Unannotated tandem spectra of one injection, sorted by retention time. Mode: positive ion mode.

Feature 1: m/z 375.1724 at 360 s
#mz|rel_int
319.1106|100.0
375.1738|59.4
263.0478|43.1

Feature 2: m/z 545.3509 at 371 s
#mz|rel_int
527.3498|100.0
528.3141|79.6
485.2304|69.8
487.2435|49.8
509.3542|22.6
478.1833|21.7
510.4147|19.7
489.3382|19.5
536.5238|18.6
501.1671|17.2
387.2345|15.2
415.2680|15.0
469.2135|14.6
371.1528|12.9
355.3465|12.7
474.9041|12.5
345.1580|12.3
472.8326|11.8
513.3338|11.0
267.2054|10.9
385.2245|10.7
457.1960|10.6
357.1934|10.5
526.2285|10.2
486.2573|9.7
209.1268|9.6
399.1548|9.6
237.1110|9.6
460.1868|9.2
541.1508|9.1
515.2526|8.7
397.3246|8.6
431.1783|7.9
325.2594|7.9
413.2969|7.7
441.2814|7.5

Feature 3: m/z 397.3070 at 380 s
#mz|rel_int
379.2361|100.0
337.3007|35.5
351.3417|29.9
361.2880|19.6
271.2083|17.7
339.2571|16.9
309.3431|16.6
323.2690|15.6
193.1755|15.4
267.2323|12.4
239.1287|8.9
209.1765|7.9
354.6979|6.9
153.1860|6.9
237.1674|6.6
380.3238|6.4
325.0040|6.3
295.2073|6.2
223.1172|5.9
177.2188|5.8
297.2456|5.3
181.1306|5.3
335.1860|5.2
269.1966|4.9
388.9105|4.9
165.0831|4.9
265.1391|4.9
225.0270|4.7
125.1237|4.4
213.2153|4.3
211.1950|4.2
365.1795|4.1
311.2143|4.1
321.3535|4.0
353.1096|4.0
375.8135|3.9

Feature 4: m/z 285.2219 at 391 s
#mz|rel_int
267.1792|100.0
257.1968|38.6
243.1725|32.4
229.1424|27.0
227.2051|16.0
225.1859|13.4
215.1636|10.5
201.1700|9.1
211.1891|9.0
163.1194|8.9
187.1741|8.1
191.2272|6.4
241.2756|6.3
197.2411|6.2
239.1597|5.7
175.2152|5.5
123.0698|5.4
137.1276|5.2
213.2150|5.0
161.0996|4.8
189.1693|4.8
203.1859|4.4
205.2130|4.2
159.1942|4.0
183.1033|3.9
177.1812|3.8
147.1231|3.8
151.1739|3.6
145.1563|3.4
135.1032|3.3
199.2197|3.3
121.1470|3.2
185.1614|3.0
107.1454|2.8
253.1154|2.7
95.1193|2.6

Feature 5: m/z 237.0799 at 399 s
#mz|rel_int
219.1629|100.0
179.1540|15.9
177.1941|15.2
195.1505|10.3
209.2402|9.3
123.1464|7.0
205.1750|4.6
171.1830|4.6
201.2190|4.2
167.1933|3.4
153.1204|3.4
152.1833|3.3
218.0571|3.0
207.1369|2.1
175.1994|2.0
180.2221|1.9
125.1362|1.8
161.1915|1.8
149.1721|1.7
137.1314|1.6
163.1203|1.6
107.1327|1.6

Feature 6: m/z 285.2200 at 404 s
#mz|rel_int
267.2276|100.0
243.2032|65.3
257.2799|40.5
229.1861|34.8
225.1907|22.0
161.1284|21.0
227.2204|18.3
215.1495|18.0
201.2582|17.3
135.0936|16.4
187.1526|15.4
163.2122|14.2
205.2135|12.5
175.1592|11.0
159.1473|10.4
203.2522|9.7
211.0965|9.2
177.1116|9.1
213.2660|7.4
197.2292|6.6
147.1550|6.1
121.1336|5.6
173.2084|5.5
239.3043|5.3
241.3000|5.2
185.2211|4.1
191.2012|4.1
224.2572|4.0
157.1696|2.7
179.2163|2.7
81.1136|2.7
268.1168|2.7
199.2388|2.7
217.2574|2.6
249.2732|2.5
171.1964|2.4

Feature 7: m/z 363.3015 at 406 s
#mz|rel_int
345.2288|100.0
346.2851|42.3
195.1631|40.8
303.1531|38.8
305.1885|19.4
307.1680|15.5
317.1778|15.3
321.2595|14.8
327.3130|11.8
319.2208|10.0
151.1578|9.7
247.1258|9.1
123.1348|8.8
331.2967|7.9
133.1263|7.8
205.2392|7.3
177.0755|7.2
153.0558|6.4
287.2691|6.3
275.2320|6.0
89.0546|5.7
265.1444|5.3
285.1964|5.2
99.1256|4.7
235.1671|4.7
291.0597|4.4
328.1274|4.3
179.0871|4.3
109.1075|4.2
249.2422|3.9
243.2292|3.7
333.1591|3.7
209.2073|3.5
277.1415|3.3
220.1100|3.3
237.2530|3.1

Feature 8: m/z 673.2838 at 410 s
#mz|rel_int
561.1592|100.0
617.2215|71.9
505.0962|22.4
387.1506|20.2
331.0874|15.7
673.2844|14.6
198.9931|6.2
349.0976|1.5
239.0480|1.5
275.0246|1.4
449.0344|1.3

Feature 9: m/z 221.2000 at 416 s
#mz|rel_int
203.1092|100.0
179.0000|24.2
193.2100|13.9
161.2072|13.3
177.1757|12.5
133.0729|11.3
165.1263|9.5
204.2013|8.3
149.1032|7.4
147.1331|6.6
125.1450|6.4
109.1321|6.3
121.1428|5.2
135.0789|4.3
162.0340|3.5
159.0025|3.4
123.1537|3.4
137.0650|3.4
124.0696|2.7

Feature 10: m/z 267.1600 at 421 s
#mz|rel_int
249.1674|100.0
169.1590|50.7
183.1144|29.1
123.0703|26.8
209.0886|21.1
211.1190|17.5
225.2614|16.7
207.2173|15.7
203.2440|14.4
231.1786|13.6
221.1292|13.2
197.1738|9.8
179.1889|9.3
195.2138|9.3
109.1309|8.9
151.1442|8.4
171.1795|8.4
121.0801|8.1
239.1394|7.7
167.1302|6.6
139.1072|6.5
165.1664|6.2
111.1383|6.0
125.1371|5.9
191.1757|5.7
163.1365|5.2
250.2257|5.2

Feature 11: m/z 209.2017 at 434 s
#mz|rel_int
209.2049|100.0
191.0909|40.3
139.0987|13.4
167.1571|13.4
149.0464|12.9
152.1966|6.4
192.1558|5.5
151.0573|4.4
163.1892|4.1
121.1203|3.4
181.0905|3.0
135.1345|2.6
166.2074|2.3
125.1428|1.9
165.1510|1.9
137.1192|1.4
113.0326|1.2
147.1395|0.9
111.1528|0.9
133.1505|0.8

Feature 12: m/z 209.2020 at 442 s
#mz|rel_int
209.2030|100.0
191.1652|40.3
182.1826|16.1
149.1545|12.3
167.1626|10.8
152.1814|6.7
192.1564|6.3
151.1969|5.1
153.1441|4.8
163.1860|3.9
124.1398|2.5
125.1033|1.6
113.1151|1.3
181.1470|1.3
133.1507|1.1
137.1583|0.9
111.1200|0.8
104.9992|0.5

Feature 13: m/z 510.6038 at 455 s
#mz|rel_int
192.0965|100.0
210.1295|75.7
163.1175|49.0
191.0904|41.1
193.1025|35.5
164.1237|30.7
162.1113|9.5
133.0846|5.0
134.0909|4.6
209.1234|3.5
211.1339|3.0
150.0858|2.3
192.1181|2.0
510.6029|1.9
190.0839|1.8
191.1123|1.7
173.0796|1.3
136.1063|1.2
492.5978|1.0
149.0797|1.0

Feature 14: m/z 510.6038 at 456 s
#mz|rel_int
210.1596|100.0
491.6552|41.2
192.1135|33.3
191.1053|16.1
193.0991|13.2
163.1278|12.2
493.3901|9.1
211.0898|6.2
162.1062|3.8
150.0791|2.7
164.1480|2.4
462.6949|2.1
184.1406|1.5
465.4709|1.4
133.1006|1.4
190.1409|1.3
149.0992|1.2
134.0831|1.2

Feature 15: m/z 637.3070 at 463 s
#mz|rel_int
581.2454|100.0
525.1821|37.5
393.0883|16.1
637.3078|14.1
337.0254|6.3
469.1195|4.1
582.2510|2.9
147.1176|1.4
239.0477|1.3

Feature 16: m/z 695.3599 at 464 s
#mz|rel_int
686.7963|100.0
687.4643|24.9
677.5721|10.4
656.9414|10.1
637.3846|8.7
638.3364|6.9
658.5410|6.7
451.1445|3.9
521.5139|3.8
377.2317|3.7
184.1471|3.4
655.4401|3.3
251.0804|3.3
689.4197|3.1
652.5406|3.1
657.5881|2.7
659.4271|2.6
635.3251|2.5
311.1293|2.3
443.0800|2.3
378.3344|2.2
535.3032|2.1
594.4849|2.0
661.3920|1.8
603.1875|1.8
190.9797|1.7
395.0101|1.7
372.4224|1.6
441.9269|1.6
511.5320|1.6
639.5051|1.6
679.0080|1.6
690.3099|1.5
335.2552|1.5
617.7855|1.5
575.5342|1.4

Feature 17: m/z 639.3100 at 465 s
#mz|rel_int
583.2512|100.0
527.1880|29.5
582.2489|25.7
639.3152|16.8
526.1855|14.7
394.0915|8.2
395.0933|6.2
393.0880|4.6
338.0288|3.2
337.0256|2.9
471.1262|2.5
339.0299|2.2
470.1226|2.2
525.1854|1.8
581.2527|1.3

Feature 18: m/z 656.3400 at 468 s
#mz|rel_int
639.3288|100.0
600.3730|21.5
506.2374|2.5
599.3675|2.2
637.7710|1.3
541.2446|1.3
189.2194|1.0

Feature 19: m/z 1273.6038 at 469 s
#mz|rel_int
581.2443|100.0
637.3057|27.8
525.1858|17.8
393.0887|10.3
337.0247|6.3
469.1104|3.3
140.0402|3.2
559.7691|2.8
957.7438|2.7
248.1875|2.7
234.2253|2.7
296.9520|2.7
544.1190|2.6
371.0870|2.6
1176.9430|2.6
440.9219|2.6
227.1276|2.5
181.2169|2.5
265.0448|2.3
273.2787|2.3
128.1155|2.3

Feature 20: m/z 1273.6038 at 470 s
#mz|rel_int
637.3122|100.0
581.2582|35.1
525.1769|11.4
469.0796|1.5

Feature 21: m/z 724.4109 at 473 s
#mz|rel_int
707.5895|100.0
706.6432|93.3
482.7242|45.9
637.4352|44.1
638.3943|36.1
705.6764|32.1
454.2208|32.1
639.5828|30.3
636.5596|28.1
385.4693|25.6
419.0481|25.0
472.2337|24.8
453.0444|24.0
656.2415|23.3
659.3885|22.7
623.2349|19.8
668.4489|19.4
690.7807|19.3
481.3628|18.4
520.5289|17.5
702.7202|17.2
664.5533|17.0
689.5002|16.6
545.4366|15.2
279.1340|14.5
621.7164|14.5
367.4278|14.4
650.3569|14.3
400.2697|14.2
439.3592|14.0
687.4142|13.6
379.2291|13.0
265.2627|12.9
581.1082|12.6
454.9589|12.5
288.2045|12.4

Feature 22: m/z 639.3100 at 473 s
#mz|rel_int
583.2510|100.0
527.1880|28.0
582.2485|24.9
639.3147|16.6
526.1849|15.1
394.0915|7.5
395.0929|6.5
393.0880|4.1
337.0259|3.0
338.0289|2.7
471.1255|2.6
525.1774|2.3
339.0298|2.0
470.1226|1.9
581.2451|1.6
147.1172|1.2

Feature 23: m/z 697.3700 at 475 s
#mz|rel_int
659.2909|100.0
581.2364|21.0
525.1675|13.8
660.3054|10.7
637.3057|7.0
582.2417|6.9
687.7993|6.1
470.1049|6.0
339.6895|5.6
562.2226|5.5
151.0758|5.5
289.8507|5.1
93.9890|5.0
317.0106|5.0
545.1217|4.9
500.3231|4.8
217.2587|4.6

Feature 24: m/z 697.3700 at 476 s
#mz|rel_int
637.2894|100.0
659.2323|29.0
688.3597|10.9
660.1994|10.6
625.8927|9.9
638.2661|9.1
689.0768|7.9
639.3850|2.0
679.5295|2.0
680.6097|1.5
621.4894|1.2
667.2233|1.1
565.2845|1.1
678.4564|1.1

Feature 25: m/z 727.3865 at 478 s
#mz|rel_int
669.3348|100.0
613.2717|78.8
369.1843|38.8
670.3388|27.4
614.2753|18.1
557.2084|17.9
313.1211|5.8
727.3915|5.7
370.1874|4.7
558.2070|3.0
283.1115|2.5
181.0269|1.8
593.8073|1.3
525.1719|1.3
290.9718|1.1
401.3882|1.1
381.0084|1.1
358.7685|1.1
206.8380|1.1

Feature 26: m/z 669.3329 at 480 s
#mz|rel_int
613.4447|100.0
557.3594|12.9
558.4225|1.0

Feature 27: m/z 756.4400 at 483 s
#mz|rel_int
669.3345|100.0
613.2718|44.8
756.4411|15.2
670.3380|11.0
369.1841|9.3
557.2091|6.3
614.2754|4.7
522.5173|2.5
489.0952|2.3
558.1948|2.3
251.9818|2.3
457.3979|2.1
120.0801|2.0
294.1578|1.9
153.1473|1.8
246.7697|1.7

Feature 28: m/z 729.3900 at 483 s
#mz|rel_int
670.3376|100.0
614.2752|92.4
671.3386|51.8
615.2763|46.7
369.1837|45.6
370.1869|35.8
613.2704|28.1
558.2095|22.3
669.3327|19.9
557.2043|11.9
559.2096|7.5
469.0911|7.2
371.1869|5.5
313.1221|5.4
314.1273|4.6
245.0950|4.0
173.8343|3.9
306.8300|3.7
286.2024|3.7
226.0572|3.5
136.9941|3.3
102.9565|3.2
142.0225|3.2
253.9127|3.1
271.8861|3.1
576.4122|3.0
584.8909|3.0

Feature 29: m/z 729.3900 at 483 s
#mz|rel_int
670.3970|100.0
671.3394|22.4
669.4319|19.6

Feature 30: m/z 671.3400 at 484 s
#mz|rel_int
614.2755|100.0
370.1876|82.2
369.1845|60.7
615.2776|57.0
558.2126|50.3
671.3408|33.6
559.2150|25.1
371.1901|24.4
313.1214|22.8
181.0269|21.5
314.1249|19.9
557.2089|15.0
613.2712|12.0
283.1106|9.9
284.1140|8.0
245.0950|7.0
315.1270|5.1
182.0303|5.0
246.0986|3.9
189.0320|3.6
502.1495|3.5
227.0479|3.3
384.2030|3.2
340.1769|2.6
354.1927|2.1
339.1734|1.9
353.1892|1.8
383.1989|1.8
501.1459|1.6
285.1165|1.6
175.0164|1.5
228.0511|1.5
297.1271|1.4
257.0591|1.4
183.0319|1.3
231.0784|1.3

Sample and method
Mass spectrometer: LTQ Velos ETD
Sample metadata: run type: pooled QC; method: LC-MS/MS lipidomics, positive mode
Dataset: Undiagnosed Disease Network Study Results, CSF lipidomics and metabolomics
